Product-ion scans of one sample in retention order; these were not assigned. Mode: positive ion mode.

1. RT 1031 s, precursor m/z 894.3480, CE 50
M/Z	Abundance
654.3672	712
655.3622	872
702.3212	634
767.4403	999
768.4415	872
861.3235	838
890.8697	832

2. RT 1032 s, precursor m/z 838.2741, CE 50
M/Z	Abundance
110.0715	999
455.9997	383

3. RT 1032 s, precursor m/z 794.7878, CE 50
M/Z	Abundance
93.0132	427
110.0715	999
113.9473	412
182.0829	411
381.0507	457
429.1129	436

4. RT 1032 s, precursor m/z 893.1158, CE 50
M/Z	Abundance
400.1656	635
654.3586	574
767.4388	999
768.4356	510
866.5183	531
867.5358	502

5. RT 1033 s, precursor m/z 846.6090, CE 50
M/Z	Abundance
706.7390	999
767.4337	980

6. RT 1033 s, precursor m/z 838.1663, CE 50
M/Z	Abundance
110.0714	999
132.8397	455
274.8370	335
335.8129	358
466.8594	377

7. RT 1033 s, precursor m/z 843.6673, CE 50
M/Z	Abundance
413.2175	469
417.2229	465
553.3044	606
565.2448	509
654.3702	999
729.3963	484
767.4388	843

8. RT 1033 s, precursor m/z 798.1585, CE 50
M/Z	Abundance
421.1952	999
604.4478	847

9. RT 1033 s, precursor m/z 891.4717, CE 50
M/Z	Abundance
524.2499	388
553.3091	601
554.3058	380
637.3402	377
654.3642	796
655.3631	475
749.4363	354
758.4220	336
767.4431	999
768.4438	368

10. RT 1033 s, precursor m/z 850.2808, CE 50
M/Z	Abundance
654.3657	999
767.4493	797
805.1986	890

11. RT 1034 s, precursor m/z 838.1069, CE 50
M/Z	Abundance
110.0715	999
129.1017	433
222.2801	378
533.6625	419
740.9927	337

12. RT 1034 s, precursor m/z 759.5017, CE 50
M/Z	Abundance
416.0331	934
456.6885	705
654.3601	999
670.5105	797

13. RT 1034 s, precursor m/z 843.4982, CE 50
M/Z	Abundance
412.2249	422
654.3550	559
678.3998	480
767.4526	999

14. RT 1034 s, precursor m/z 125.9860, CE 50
M/Z	Abundance
59.4416	491
84.9601	717
108.0450	999

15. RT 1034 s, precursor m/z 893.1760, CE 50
M/Z	Abundance
495.0679	400
553.3038	469
654.3574	999
741.1978	473
749.4405	563
767.4353	829

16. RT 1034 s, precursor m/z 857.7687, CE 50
M/Z	Abundance
507.4022	999

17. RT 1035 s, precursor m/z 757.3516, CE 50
M/Z	Abundance
466.2786	400
467.1862	381
524.2482	399
538.2314	428
553.3091	688
654.3591	999
693.3907	407
724.3858	416
729.3901	409
755.1071	457

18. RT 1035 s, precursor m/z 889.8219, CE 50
M/Z	Abundance
432.6481	586
490.2590	610
767.4534	999

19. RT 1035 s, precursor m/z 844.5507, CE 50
M/Z	Abundance
520.2975	999
820.0721	934

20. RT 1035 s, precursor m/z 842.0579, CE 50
M/Z	Abundance
466.2805	383
467.1869	412
538.2278	403
553.3108	538
649.3712	364
654.3595	748
767.4468	999
768.4441	522
820.4891	512
840.4423	438

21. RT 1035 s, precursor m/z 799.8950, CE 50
M/Z	Abundance
759.3187	565
767.4469	999
793.9059	944
796.2476	711
796.4160	630
796.8045	738

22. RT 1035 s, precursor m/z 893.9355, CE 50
M/Z	Abundance
654.3493	613
656.3658	621
767.4376	999

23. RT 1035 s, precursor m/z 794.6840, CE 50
M/Z	Abundance
84.0801	999
251.2377	749
263.9683	776
451.4590	842
544.6593	789

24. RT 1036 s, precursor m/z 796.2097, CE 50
M/Z	Abundance
576.5781	923
700.3581	999

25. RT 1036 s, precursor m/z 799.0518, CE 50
M/Z	Abundance
767.4371	999

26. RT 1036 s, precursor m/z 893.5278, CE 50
M/Z	Abundance
654.3671	999
767.4479	682
772.4408	683
772.9189	919

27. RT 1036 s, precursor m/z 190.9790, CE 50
M/Z	Abundance
43.2487	237
65.3525	213
66.1518	217
91.7416	224
94.4556	206
105.9628	999
142.5219	280

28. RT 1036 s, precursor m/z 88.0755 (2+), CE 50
M/Z	Abundance
42.7630	148
43.0179	348
43.0542	157
66.4603	138
68.9906	147
70.0651	737
71.1917	124
88.0757	999
99.3945	133
150.3834	174

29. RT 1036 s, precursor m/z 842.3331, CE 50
M/Z	Abundance
484.2874	493
628.3423	443
654.3600	611
767.4398	999
821.4421	653
838.1152	534

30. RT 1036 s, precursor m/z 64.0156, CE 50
M/Z	Abundance
41.5604	999
41.6506	862
48.8862	935
57.8338	888

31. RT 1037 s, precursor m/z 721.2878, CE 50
M/Z	Abundance
546.4316	972
621.9265	999
696.8098	829
713.6968	892

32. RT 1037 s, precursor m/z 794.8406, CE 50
M/Z	Abundance
97.9989	786
205.1979	999
280.9014	847
281.1900	948

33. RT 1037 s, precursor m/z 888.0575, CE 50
M/Z	Abundance
447.2638	999
614.0574	966

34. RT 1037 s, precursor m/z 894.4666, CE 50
M/Z	Abundance
461.3878	817
465.5277	861
678.6911	999

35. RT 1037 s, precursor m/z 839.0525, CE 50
M/Z	Abundance
110.0712	999
120.0809	579
129.1026	391
136.0758	280

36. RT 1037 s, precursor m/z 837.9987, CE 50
M/Z	Abundance
105.6283	343
110.0712	999
272.0147	357

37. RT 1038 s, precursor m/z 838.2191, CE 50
M/Z	Abundance
110.0714	999
120.0805	509
129.1022	495
396.0724	337
637.8100	368

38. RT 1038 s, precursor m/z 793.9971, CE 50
M/Z	Abundance
110.0711	999
269.8684	476
592.9896	518

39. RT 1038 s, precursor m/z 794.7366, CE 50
M/Z	Abundance
95.8874	805
110.0711	996
344.2751	999
387.0625	929

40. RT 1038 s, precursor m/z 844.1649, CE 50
M/Z	Abundance
625.8415	478
654.3567	566
767.4429	999

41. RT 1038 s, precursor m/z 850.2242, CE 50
M/Z	Abundance
767.4431	843
844.6180	999

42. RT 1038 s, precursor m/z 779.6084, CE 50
M/Z	Abundance
610.0439	999

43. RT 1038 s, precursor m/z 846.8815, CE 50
M/Z	Abundance
944.4957	988
1083.3811	999

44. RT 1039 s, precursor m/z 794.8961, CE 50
M/Z	Abundance
84.0814	973
133.1644	933
336.0648	981
345.6554	999

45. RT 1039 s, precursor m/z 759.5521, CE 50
M/Z	Abundance
412.9612	816
749.1812	999

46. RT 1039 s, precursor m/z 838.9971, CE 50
M/Z	Abundance
876.8978	785
953.5640	806
3125.1709	999

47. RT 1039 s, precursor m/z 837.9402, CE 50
M/Z	Abundance
110.0713	999
129.1019	473
285.9653	480
316.2844	424
357.6669	451

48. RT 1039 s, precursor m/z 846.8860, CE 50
M/Z	Abundance
573.6768	999

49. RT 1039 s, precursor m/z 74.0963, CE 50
M/Z	Abundance
45.0025	999

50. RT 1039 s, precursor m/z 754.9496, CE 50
M/Z	Abundance
163.1931	896
232.7946	999
286.7187	955
312.3714	891
497.4672	948

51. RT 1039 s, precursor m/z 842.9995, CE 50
M/Z	Abundance
400.6845	608
650.3383	680
767.4380	800
839.1998	999

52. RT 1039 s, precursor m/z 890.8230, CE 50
M/Z	Abundance
445.2094	277
467.1906	305
553.3109	435
654.3565	925
656.3703	273
767.4411	999
768.4421	361
772.4285	340
820.4797	371
866.5005	443

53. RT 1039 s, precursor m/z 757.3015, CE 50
M/Z	Abundance
528.3012	452
553.3124	469
654.3559	999
749.4395	473

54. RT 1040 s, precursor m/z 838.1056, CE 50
M/Z	Abundance
110.0714	999
129.1025	509
143.0534	439
144.8385	472
170.9298	447
523.4832	509
699.3017	497

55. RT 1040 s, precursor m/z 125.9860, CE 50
M/Z	Abundance
63.0275	661
108.0447	999
115.8585	726

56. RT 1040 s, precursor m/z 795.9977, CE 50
M/Z	Abundance
682.5205	999

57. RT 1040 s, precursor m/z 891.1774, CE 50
M/Z	Abundance
553.3095	392
654.3560	999
655.3640	444
693.3813	328
767.4427	877
768.4462	448
772.9283	273
820.4788	312
866.5092	372
867.5068	299

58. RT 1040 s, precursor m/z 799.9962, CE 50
M/Z	Abundance
623.2843	721
629.7349	794
656.8604	642
774.3928	999

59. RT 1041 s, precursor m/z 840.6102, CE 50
M/Z	Abundance
553.3074	581
636.8518	354
637.3319	405
654.3608	999
708.3646	358
749.4413	376
767.4504	958
772.4225	421
820.4854	345
836.8870	381

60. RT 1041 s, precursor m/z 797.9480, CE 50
M/Z	Abundance
553.3116	675
654.3589	825
767.4457	999

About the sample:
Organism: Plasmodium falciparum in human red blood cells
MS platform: Thermo Orbitrap Exploris 240
Sample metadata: health: infected; dose: 41 µM; material: red blood cells; time: 12 h; strain: PfD7-GFP; chromatography: HILIC; Atlantis Premier BEH Z-HILIC (100 x 2.1mm, 1.7um)
Project: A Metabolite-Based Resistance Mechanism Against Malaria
